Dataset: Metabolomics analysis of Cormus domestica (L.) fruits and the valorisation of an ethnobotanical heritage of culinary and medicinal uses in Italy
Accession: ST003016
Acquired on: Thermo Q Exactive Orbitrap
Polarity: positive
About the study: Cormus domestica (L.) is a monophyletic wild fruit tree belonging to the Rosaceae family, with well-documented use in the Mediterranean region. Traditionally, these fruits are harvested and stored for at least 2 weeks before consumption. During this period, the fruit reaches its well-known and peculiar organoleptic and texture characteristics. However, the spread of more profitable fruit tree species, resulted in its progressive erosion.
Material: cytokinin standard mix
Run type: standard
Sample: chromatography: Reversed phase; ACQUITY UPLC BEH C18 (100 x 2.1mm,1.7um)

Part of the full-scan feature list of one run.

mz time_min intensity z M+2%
143.0337 3.06 1.4e6 - -
206.1402 3.06 6.4e5 - -
231.0835 3.07 4.6e5 - -
224.1506 3.07 3.2e5 - -
173.9847 3.07 2.5e6 - -
135.9817 3.07 1.9e6 - -
217.1044 3.07 1.1e6 - -
501.1527 3.07 8.4e5 1 54
137.9799 3.07 7.7e5 - -
114.9640 3.07 6.0e5 - -
254.2473 3.07 3.7e5 - -
99.0440 3.09 1.8e6 - -
125.9861 3.10 9.7e5 - -
148.9756 3.12 7.0e5 - -
139.0387 3.12 3.9e5 - -
368.1563 3.13 7.1e5 1 -
148.9757 3.21 7.3e5 - -
125.9861 3.24 1.0e6 - -
139.0388 3.24 4.3e5 - -
136.1120 3.25 9.5e5 - -
135.1015 3.29 3.3e5 - -
102.9702 3.30 2.7e6 - -
102.9702 3.39 2.8e6 - -
148.9758 3.39 6.7e5 - -
125.9861 3.42 1.1e6 - -
141.9585 3.45 2.8e6 - -
157.0833 3.45 2.0e6 - -
275.1100 3.45 2.8e5 - -
139.0389 3.49 4.3e5 - -
125.9861 3.50 9.9e5 - -
148.9758 3.50 6.4e5 - -
243.0475 3.53 3.0e5 - -
157.0496 3.53 3.2e5 - -
102.9702 3.54 2.6e6 - -
125.9861 3.54 9.9e5 - -
261.1307 3.56 6.5e5 - -
153.0520 3.58 4.3e5 - -
102.9701 3.61 2.5e6 - -
199.0574 3.61 4.9e5 - -
115.0365 3.63 4.5e5 - -
102.9702 3.63 2.5e6 - -
143.0702 3.64 3.3e5 - -
102.9702 3.66 2.4e6 - -
239.1487 3.67 4.1e5 - -
275.1100 3.67 3.4e5 - -
289.0893 3.67 2.8e5 - -
174.1487 3.68 3.0e5 - -
102.9702 3.74 2.4e6 - -
125.9861 3.74 1.1e6 - -
156.0420 3.75 5.9e5 - -
148.9758 3.77 5.9e5 - -
125.9861 3.79 1.1e6 - -
139.0388 3.79 3.6e5 - -
114.0913 3.81 2.2e6 - -
102.9702 3.82 2.4e6 - -
337.1631 3.82 4.2e5 - -
169.0854 3.83 2.3e6 2 -
136.0732 3.83 4.6e5 - -
173.9847 3.83 2.2e6 - -
102.9701 3.83 2.2e6 - -
125.9861 3.85 1.1e6 - -
125.9861 3.87 9.8e5 - -
148.9758 3.88 5.5e5 - -
154.9555 3.88 2.9e5 - -
127.0752 3.89 5.6e5 - -
201.1093 3.91 3.1e5 - -
149.0344 3.92 4.2e5 - -
214.5529 3.92 3.2e5 - -
131.1623 3.93 2.4e6 - -
143.0337 3.93 1.3e6 - -
175.0255 3.93 5.8e5 - -
125.0596 3.93 5.3e5 - -
139.0388 3.93 4.6e5 - -
344.1329 3.93 4.2e5 - -
130.1618 3.93 3.6e5 - -
217.6385 3.93 2.9e5 - -
280.2633 3.93 2.8e5 - -
102.9701 3.93 2.2e6 - -
453.1504 3.93 2.1e6 1 -
127.0750 3.93 6.1e5 - -
149.9973 3.93 4.5e5 - -
418.1333 3.93 3.3e5 - -
174.0321 3.93 3.0e5 - -
493.0903 3.94 1.3e6 1 48
143.0337 3.94 1.2e6 - -
319.1362 3.94 8.8e5 - -
333.1154 3.94 7.9e5 - -
149.0232 3.94 5.5e5 - -
136.0616 3.94 5.4e5 - -
79.0753 3.94 4.5e5 - -
239.0669 3.94 3.3e5 - -
215.6460 3.94 2.8e5 - -
328.1600 3.96 4.7e5 - -
196.0942 3.97 6.9e5 - -
156.1018 3.97 4.8e5 - -
174.1124 3.97 4.2e5 - -
102.9701 3.98 2.1e6 - -
144.9821 4.00 4.3e5 - -
156.0807 4.00 9.4e5 - -
139.0387 4.01 3.2e5 - -
225.0730 4.02 2.9e5 - -
127.0752 4.03 6.4e5 - -
173.9847 4.05 2.2e6 - -
300.2016 4.05 4.3e5 - -
319.1363 4.06 8.2e5 - -
305.1570 4.06 7.0e5 - -
328.1602 4.06 5.2e5 - -
167.0674 4.06 5.0e5 - -
314.1810 4.06 4.1e5 - -
283.1750 4.06 3.1e5 - -
333.1156 4.06 8.8e5 - -
136.0615 4.08 2.0e6 - -
554.2067 4.08 3.0e5 - -
220.1188 4.08 2.5e6 1 -
390.1171 4.08 1.3e6 1 -
119.9868 4.08 4.4e5 - -
765.2377 4.08 4.3e5 1 54
216.1593 4.08 4.0e5 - -
139.0388 4.08 3.9e5 - -
510.1181 4.08 3.3e5 - -
153.0072 4.08 3.2e5 - -
442.1311 4.08 2.9e5 - -
725.2978 4.09 2.4e6 1 11
174.0287 4.09 7.3e5 - -
88.0392 4.09 6.9e5 - -
181.0019 4.09 3.3e5 - -
168.0078 4.09 3.2e5 - -
436.1135 4.09 4.3e5 - -
127.0751 4.10 6.5e5 - -
248.1141 4.10 2.3e6 1 -
246.1699 4.10 3.5e5 - -
173.9847 4.11 2.2e6 - -
160.1331 4.11 2.8e5 - -
182.1149 4.13 5.9e5 - -
102.9702 4.13 2.1e6 - -
143.0338 4.13 1.1e6 - -
354.1772 4.13 6.8e5 - -
141.9585 4.17 2.6e6 - -
173.9847 4.20 2.1e6 - -
202.1086 4.21 8.1e5 - -
136.9895 4.22 2.6e6 - -
141.9585 4.24 2.6e6 - -
139.0388 4.26 3.9e5 - -
273.0944 4.26 3.5e5 - -
191.0676 4.27 5.9e5 - -
111.0804 4.29 8.6e5 - -
192.1243 4.30 4.4e5 - -
208.1695 4.30 2.8e5 - -
352.1615 4.31 1.0e6 1 -
211.0938 4.31 7.7e5 - -
141.9585 4.33 2.7e6 - -
173.9848 4.34 2.3e6 - -
349.1832 4.34 1.1e6 1 -
372.1863 4.34 1.1e6 - -
344.2278 4.34 1.0e6 1 -
358.2071 4.34 7.4e5 - -
155.0703 4.34 3.8e5 - -
377.1417 4.35 1.3e6 1 -
363.1624 4.35 8.8e5 1 -
327.2012 4.35 4.3e5 - -
149.1172 4.35 2.9e5 - -
193.0833 4.36 1.3e6 1 -
127.0752 4.36 6.9e5 - -
171.0988 4.39 2.2e6 1 -
234.1348 4.40 2.8e5 - -
139.0389 4.41 3.4e5 - -
165.0912 4.42 4.1e5 - -
173.9848 4.43 2.4e6 - -
228.1593 4.43 3.4e5 - -
172.1694 4.43 5.0e5 - -
256.1906 4.43 3.0e5 - -
150.1276 4.47 5.9e5 - -
139.0389 4.49 3.4e5 - -
128.1069 4.50 3.6e5 - -
173.9848 4.52 2.3e6 - -
143.0338 4.55 1.0e6 - -
183.1017 4.55 9.2e5 - -
225.0886 4.55 4.8e5 - -
232.1906 4.55 3.7e5 - -
125.9861 4.55 1.2e6 - -
199.0939 4.55 3.2e5 - -
141.9585 4.56 2.6e6 - -
165.0911 4.57 4.0e5 - -
176.1432 4.57 2.7e5 - -
195.0988 4.57 7.1e5 - -
205.0833 4.57 5.6e5 - -
216.1285 4.57 4.5e5 - -
223.0729 4.58 3.3e5 - -
185.1173 4.58 1.6e6 - -
139.1116 4.60 1.2e6 - -
121.1011 4.60 6.9e5 - -
165.0912 4.60 3.3e5 - -
317.1208 4.61 4.1e5 - -
167.1066 4.62 1.7e6 - -
230.1750 4.62 6.8e5 - -
127.0752 4.62 6.3e5 - -
214.1800 4.63 7.3e5 - -
141.9585 4.64 2.5e6 - -
151.1117 4.64 2.3e6 1 -
133.1011 4.64 5.4e5 - -
